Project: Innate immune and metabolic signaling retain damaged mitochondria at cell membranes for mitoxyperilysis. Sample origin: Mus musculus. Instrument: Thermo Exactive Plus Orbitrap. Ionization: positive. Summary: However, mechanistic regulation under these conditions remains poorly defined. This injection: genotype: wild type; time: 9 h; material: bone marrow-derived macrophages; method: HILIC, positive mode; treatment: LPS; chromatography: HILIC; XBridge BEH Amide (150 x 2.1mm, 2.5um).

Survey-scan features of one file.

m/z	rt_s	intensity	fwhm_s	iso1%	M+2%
154.977	1022	3.2e5	9	-	-
893.053	1022	3.1e5	9	-	-
144.982	1022	3.0e5	40	-	-
359.959	1022	3.0e5	27	-	-
143.007	1022	2.9e5	9	-	-
344.984	1022	2.6e5	29	-	-
646.148	1024	3.0e6	9	24	-
755.536	1024	2.9e6	13	49	-
285.127	1024	2.5e6	9	-	-
821.108	1024	2.4e6	9	-	-
564.145	1024	2.2e6	9	-	-
728.150	1024	2.2e6	9	-	-
714.535	1024	2.1e6	13	52	-
838.040	1024	1.7e6	11	-	-
879.042	1024	1.7e6	11	-	-
873.064	1024	1.6e6	9	-	-
673.533	1024	1.6e6	13	42	-
791.060	1024	1.5e6	9	-	-
177.037	1024	1.4e6	11	-	-
155.974	1024	1.3e6	61	-	-
137.045	1024	1.1e6	11	-	-
460.161	1024	1.0e6	9	-	-
709.058	1024	1.0e6	9	-	-
810.153	1024	7.9e5	9	-	-
632.532	1024	7.4e5	11	48	-
432.004	1024	5.7e5	9	-	-
750.560	1024	5.5e5	9	-	-
832.563	1024	4.8e5	9	-	-
177.074	1024	4.4e5	9	-	-
480.008	1024	4.1e5	9	-	-
316.002	1024	4.1e5	9	-	-
562.010	1024	3.6e5	9	-	-
591.532	1024	3.0e5	13	-	-
423.046	1024	2.5e5	9	-	-
702.511	1024	2.5e5	9	-	-
179.068	1024	2.4e5	11	-	-
398.005	1024	2.3e5	9	-	-
644.013	1024	2.3e5	9	-	-
337.145	1026	1.4e6	11	-	-
155.056	1026	1.3e6	11	-	-
263.073	1026	4.2e5	11	-	-
259.041	1026	4.1e5	7	-	-
572.039	1026	3.9e5	22	-	-
726.016	1026	3.8e5	11	-	-
503.053	1026	2.8e5	9	-	-
305.108	1026	2.4e5	13	-	-
189.134	1029	9.7e5	9	-	-
419.148	1029	4.4e5	9	-	-
84.123	1029	2.6e5	22	-	-
266.097	1031	2.8e6	9	-	-
162.112	1031	2.5e6	11	-	-
125.021	1031	1.7e6	9	-	-
430.103	1031	6.7e5	9	-	-
770.969	1031	5.7e5	59	19	-
846.024	1031	5.2e5	83	-	-
105.020	1031	4.9e5	56	-	-
597.511	1031	3.5e5	16	-	-
187.062	1031	2.9e5	54	-	-
638.512	1033	8.4e5	18	-	-
269.114	1033	7.5e5	27	-	-
185.181	1033	5.1e5	81	-	-
721.518	1033	4.8e5	18	-	-
877.010	1033	4.2e5	36	-	-
831.494	1033	3.1e5	11	110	-
89.507	1033	2.7e5	13	-	-
82.026	1033	2.6e5	45	-	-
188.122	1033	2.4e5	20	-	-
433.241	1033	2.2e5	40	-	-
395.077	1033	2.2e5	16	-	-
188.999	1035	1.9e6	201	-	-
360.956	1035	1.3e6	92	-	-
303.053	1035	7.1e5	9	-	-
197.001	1035	6.1e5	36	-	-
221.050	1035	6.0e5	9	-	-
268.949	1035	3.7e5	20	-	-
631.064	1035	3.5e5	9	-	-
257.988	1035	3.4e5	23	-	-
718.976	1035	3.3e5	40	49	-
490.036	1035	3.0e5	20	-	-
399.083	1035	2.9e5	9	-	-
678.476	1035	2.8e5	16	-	-
554.971	1035	2.8e5	23	-	-
333.064	1037	1.5e6	7	-	-
162.025	1037	7.4e5	11	-	-
326.030	1037	4.9e5	11	-	-
282.977	1037	4.2e5	11	-	-
528.987	1037	3.9e5	11	-	-
610.988	1037	3.3e5	9	-	-
279.970	1037	3.3e5	14	-	-
408.033	1037	2.6e5	13	-	-
361.972	1037	2.5e5	18	-	-
443.976	1037	2.4e5	16	-	-
244.028	1037	2.4e5	9	-	-
820.051	1040	2.4e6	18	27	10
831.534	1040	1.3e6	18	50	-
790.532	1040	1.2e6	18	26	-
872.535	1040	1.1e6	23	57	-
387.072	1040	1.0e6	16	-	-
749.530	1040	9.8e5	18	18	-
708.530	1040	5.8e5	16	-	-
633.080	1040	4.8e5	11	-	-
551.079	1040	3.8e5	14	-	-
469.075	1040	3.2e5	14	-	-
305.069	1040	2.9e5	11	-	-
639.013	1040	2.8e5	20	-	-
123.003	1040	2.3e5	45	-	-
667.529	1042	6.0e5	16	-	-
791.034	1042	5.3e5	20	62	-
166.084	1042	3.3e5	9	-	-
715.083	1042	2.8e5	11	-	-
120.065	1042	2.7e5	14	-	-
414.015	1042	2.6e5	14	-	-
237.146	1042	2.5e5	40	-	-
578.021	1042	2.4e5	13	-	-
304.101	1042	2.3e5	9	-	-
173.030	1044	1.1e6	11	-	-
337.035	1044	7.1e5	11	-	-
603.070	1044	7.0e5	13	-	-
322.186	1044	6.0e5	11	-	-
168.099	1044	4.4e5	9	-	-
439.064	1044	4.2e5	9	-	-
207.099	1044	2.2e5	23	-	-
216.022	1047	3.0e6	13	-	-
790.040	1047	2.9e6	11	-	-
872.043	1047	1.9e6	11	31	-
146.019	1047	1.3e6	25	-	-
89.060	1047	1.3e6	25	-	-
357.061	1047	1.2e6	11	-	-
816.529	1047	9.0e5	11	54	-
857.529	1047	8.1e5	11	-	-
734.526	1047	7.7e5	9	-	-
488.134	1047	6.5e5	9	-	-
898.531	1047	4.9e5	13	-	-
104.107	1047	4.8e5	11	-	-
327.051	1047	4.7e5	9	-	-
521.068	1047	3.6e5	9	-	-
90.055	1047	3.2e5	9	-	-
330.039	1047	3.0e5	20	-	-
685.072	1047	2.9e5	7	-	-
269.044	1047	2.8e5	72	-	-
275.058	1047	2.6e5	9	-	-
422.105	1047	2.6e5	14	-	-
146.117	1047	2.5e5	7	-	-
735.027	1047	2.5e5	18	-	-
165.138	1047	2.4e5	25	-	-
740.054	1047	2.1e5	16	-	-
313.035	1049	8.0e5	9	-	-
775.526	1049	5.8e5	16	-	-
693.524	1049	4.9e5	13	-	-
226.987	1049	2.8e5	14	-	-
105.997	1049	2.3e5	29	-	-
858.027	1051	2.9e6	14	26	-
202.006	1051	1.6e6	14	-	-
891.524	1051	1.4e6	14	-	-
768.519	1051	1.1e6	14	-	-
343.046	1051	8.6e5	11	-	-
686.516	1051	7.8e5	11	-	-
810.023	1051	6.9e5	14	55	-
892.025	1051	6.5e5	11	-	-
299.019	1051	5.6e5	9	-	-
589.055	1051	5.3e5	11	-	-
365.104	1051	5.2e5	9	-	-
769.021	1051	4.6e5	11	-	-
728.020	1051	3.9e5	9	-	-
197.001	1051	3.9e5	14	-	-
645.516	1051	3.5e5	11	-	-
257.172	1051	2.8e5	22	-	-
111.092	1051	2.4e5	9	-	-
827.994	1051	2.3e5	18	-	-
669.519	1051	2.1e5	16	-	-
809.521	1053	2.0e6	11	19	-
850.522	1053	1.3e6	14	56	-
727.518	1053	1.0e6	14	-	-
312.040	1053	8.6e5	16	-	-
148.034	1053	8.0e5	13	-	-
476.046	1053	4.1e5	9	-	-
558.048	1053	3.5e5	9	-	-
268.883	1056	6.1e5	13	-	-
104.964	1056	3.5e5	13	-	-
185.049	1056	3.4e5	13	-	-
354.008	1056	2.4e5	88	-	-
319.048	1058	1.3e6	7	-	-
237.045	1058	1.0e6	7	-	-
876.515	1058	4.8e5	9	-	-
866.027	1058	4.1e5	9	-	-
110.020	1058	3.5e5	13	-	-
271.187	1058	2.3e5	18	-	-
702.047	1060	2.8e6	9	24	-
806.032	1060	2.1e6	9	-	-
784.049	1060	2.0e6	9	-	-
692.517	1060	1.9e6	11	-	-
733.518	1060	1.9e6	11	-	-
742.522	1060	1.9e6	9	-	-
660.519	1060	1.8e6	7	-	-
783.523	1060	1.6e6	7	-	-
701.520	1060	1.4e6	9	-	-
478.021	1060	1.4e6	9	-	-
888.034	1060	1.3e6	9	-	-
866.051	1060	1.2e6	9	-	-
472.991	1060	1.1e6	16	-	-
565.054	1060	9.5e5	9	-	-
308.090	1060	9.3e5	9	-	-
865.525	1060	9.3e5	11	-	-
824.524	1060	8.7e5	11	70	-
245.063	1060	7.9e5	9	-	-
743.023	1060	7.9e5	9	-	-
734.020	1060	7.5e5	9	-	-
669.037	1060	7.1e5	7	-	-
288.202	1060	5.9e5	22	-	-
712.510	1060	5.8e5	11	-	-
729.059	1060	5.3e5	9	-	-
835.515	1060	4.7e5	9	-	-
278.072	1060	4.5e5	11	-	-
578.517	1060	4.2e5	11	-	-
668.995	1060	3.8e5	13	-	-
284.972	1060	3.6e5	54	-	-
332.166	1060	3.1e5	16	-	-
74.060	1060	2.7e5	16	-	-
774.519	1062	3.0e6	11	-	-
815.521	1062	2.7e6	11	-	-
897.523	1062	1.8e6	9	-	-
815.036	1062	1.7e6	11	-	-
856.522	1062	1.7e6	11	-	-
651.516	1062	1.5e6	11	-	-
369.006	1062	1.5e6	16	-	-
390.988	1062	1.3e6	16	-	-
775.020	1062	1.2e6	11	-	-
816.023	1062	1.1e6	11	-	-
857.023	1062	8.4e5	9	-	-
619.517	1062	7.8e5	11	-	-
148.060	1062	7.7e5	9	-	-
174.998	1062	7.3e5	9	-	-
610.514	1062	7.1e5	9	-	-
658.979	1062	6.9e5	18	-	-
898.024	1062	6.8e5	9	-	-
693.015	1062	6.5e5	22	-	-
740.980	1062	5.9e5	16	-	-
494.974	1062	5.7e5	13	-	-
360.074	1062	5.7e5	11	-	-
822.983	1062	5.5e5	11	-	-
576.976	1062	5.4e5	16	-	-
347.024	1062	5.2e5	20	-	-
374.023	1062	5.1e5	13	-	-
627.994	1062	4.1e5	11	-	-
652.018	1062	4.1e5	11	-	-
554.994	1062	3.4e5	16	-	-
628.065	1064	6.6e5	9	-	-
464.060	1064	5.7e5	9	-	-
709.996	1064	3.6e5	11	-	-
710.067	1064	2.6e5	9	-	-
791.998	1064	2.6e5	11	-	-
198.974	1067	3.1e6	11	-	-
690.105	1067	2.9e6	9	11	-
296.065	1067	2.5e6	11	-	-
384.076	1067	2.1e6	11	-	-
772.107	1067	1.3e6	9	-	-
105.104	1067	9.5e5	9	-	-
548.083	1067	9.4e5	9	-	-
466.079	1067	8.4e5	9	-	-
886.543	1067	8.1e5	9	-	-
845.540	1067	6.6e5	11	-	-
280.977	1067	5.8e5	9	-	-
874.072	1067	4.0e5	9	-	-
636.997	1067	2.4e5	20	-	-
295.025	1069	3.1e6	11	-	-
147.076	1069	2.9e6	13	-	-
130.050	1069	2.7e6	11	-	-
152.032	1069	2.1e6	11	-	-
687.101	1069	2.1e6	11	-	-
605.100	1069	2.1e6	11	-	-
886.041	1069	1.9e6	9	-	-
804.038	1069	1.8e6	11	22	-
530.146	1069	1.8e6	9	-	-
763.036	1069	1.6e6	9	-	-
845.039	1069	1.5e6	11	-	-
612.147	1069	1.5e6	9	-	-
359.090	1069	1.3e6	11	-	-
445.122	1069	1.3e6	13	-	-
722.036	1069	1.3e6	11	53	-
459.031	1069	1.2e6	11	-	-
423.140	1069	1.1e6	9	-	-
541.034	1069	1.0e6	11	-	-
195.996	1069	1.0e6	13	-	-
640.033	1069	1.0e6	13	43	-
681.034	1069	8.4e5	11	-	-
769.103	1069	8.4e5	9	-	-
804.540	1069	8.3e5	11	49	-
609.128	1069	7.8e5	13	-	-
527.125	1069	6.8e5	9	-	-
763.537	1069	6.0e5	16	-	-
192.037	1069	5.7e5	11	-	-
724.058	1069	5.4e5	9	-	-
623.036	1069	5.0e5	9	-	-
377.027	1069	3.9e5	13	-	-
356.043	1069	2.6e5	9	-	-
441.094	1071	3.0e6	11	-	-
523.097	1071	1.7e6	11	-	-
557.989	1071	1.4e6	9	-	-
598.990	1071	1.2e6	9	-	-
639.990	1071	9.7e5	11	-	-
680.992	1071	8.9e5	11	-	-
721.993	1071	8.2e5	9	-	-
762.995	1071	6.9e5	9	-	-
764.975	1071	5.2e5	9	-	-
200.975	1071	5.0e5	29	-	-
844.997	1071	4.3e5	13	-	-
599.492	1071	4.2e5	11	-	-
393.017	1071	3.8e5	9	-	-
692.007	1073	2.7e6	9	-	-
774.009	1073	2.0e6	9	-	-
414.983	1073	1.0e6	11	-	-
332.980	1073	9.7e5	9	-	-
516.988	1073	8.5e5	13	-	-
808.513	1073	7.7e5	9	-	-
496.987	1073	7.3e5	9	-	-
310.998	1073	6.5e5	9	-	-
685.509	1073	6.5e5	7	-	-
578.989	1073	6.0e5	9	-	-
803.996	1073	5.7e5	11	-	-
221.050	1073	5.3e5	7	-	-
521.463	1073	5.2e5	9	-	-
890.516	1073	5.1e5	7	-	-
282.977	1073	4.2e5	22	-	-
640.493	1073	3.5e5	9	-	-
496.018	1073	3.0e5	18	-	-
318.953	1073	2.8e5	20	-	-
375.952	1073	2.6e5	9	-	-
364.980	1073	2.5e5	20	-	-
446.983	1073	2.3e5	29	-	-
842.933	1076	3.1e6	67	23	-
410.938	1076	2.6e6	22	-	-
597.470	1076	2.0e6	65	-	-
679.471	1076	1.9e6	54	-	-
473.964	1076	1.2e6	31	-	-
656.947	1076	1.0e6	25	-	-
843.476	1076	9.5e5	54	-	-
801.933	1076	9.2e5	18	-	-
719.930	1076	9.1e5	20	-	-
388.873	1076	8.0e5	11	-	-
124.937	1076	7.8e5	20	-	-
555.925	1076	7.5e5	11	-	-
552.880	1076	7.3e5	11	-	-
284.888	1076	7.1e5	11	-	-
473.922	1076	6.8e5	11	-	-
883.934	1076	6.6e5	18	-	-
470.876	1076	6.2e5	16	-	-
306.870	1076	5.8e5	13	-	-
634.882	1076	5.6e5	13	-	-
400.067	1076	5.0e5	9	-	-
293.949	1076	4.2e5	13	-	-
262.906	1076	3.9e5	11	-	-
91.622	1076	3.9e5	18	-	-
62.982	1076	3.7e5	20	-	-
236.951	1076	3.6e5	29	-	-
716.884	1076	3.6e5	13	-	-
271.966	1076	3.4e5	18	-	-
166.934	1076	3.4e5	16	-	-
214.969	1076	3.1e5	18	-	-
392.033	1076	3.1e5	20	-	-
537.963	1076	2.3e5	13	-	-
232.016	1078	2.1e6	16	-	-
274.990	1078	1.3e6	9	-	-
168.099	1078	1.3e6	9	-	-
146.118	1078	1.0e6	7	-	-
296.972	1078	1.0e6	9	-	-
660.479	1078	8.7e5	11	-	-
460.978	1078	7.8e5	9	-	-
106.050	1078	6.7e5	16	-	-
378.975	1078	6.7e5	11	-	-
720.974	1078	5.9e5	25	-	-
637.927	1078	5.8e5	29	-	-
291.954	1078	5.8e5	9	-	-
542.981	1078	5.6e5	9	-	-
742.483	1078	5.4e5	13	-	-
810.517	1078	5.4e5	9	-	-
624.983	1078	5.1e5	11	-	-
304.160	1078	5.0e5	11	-	-
105.021	1078	3.8e5	31	-	-
825.028	1078	3.7e5	13	-	-
395.938	1078	3.3e5	7	-	-
550.170	1078	3.1e5	11	-	-
621.987	1078	3.1e5	13	-	-
805.952	1078	2.8e5	11	-	-
185.181	1078	2.7e5	72	-	-
641.947	1078	2.6e5	7	-	-
455.960	1078	2.5e5	11	-	-
724.033	1080	2.8e6	16	15	-
806.036	1080	2.1e6	16	-	-
720.473	1080	1.5e6	31	-	-
888.038	1080	1.2e6	16	28	-
674.032	1080	1.2e6	9	-	-
619.478	1080	1.0e6	13	-	-
696.014	1080	8.8e5	9	-	-
783.524	1080	8.6e5	20	-	-
652.051	1080	7.4e5	9	-	-
578.477	1080	7.4e5	13	-	-
537.476	1080	6.7e5	13	-	-
742.523	1080	6.4e5	22	-	-
701.480	1080	6.3e5	13	51	-
728.515	1080	5.9e5	7	-	-
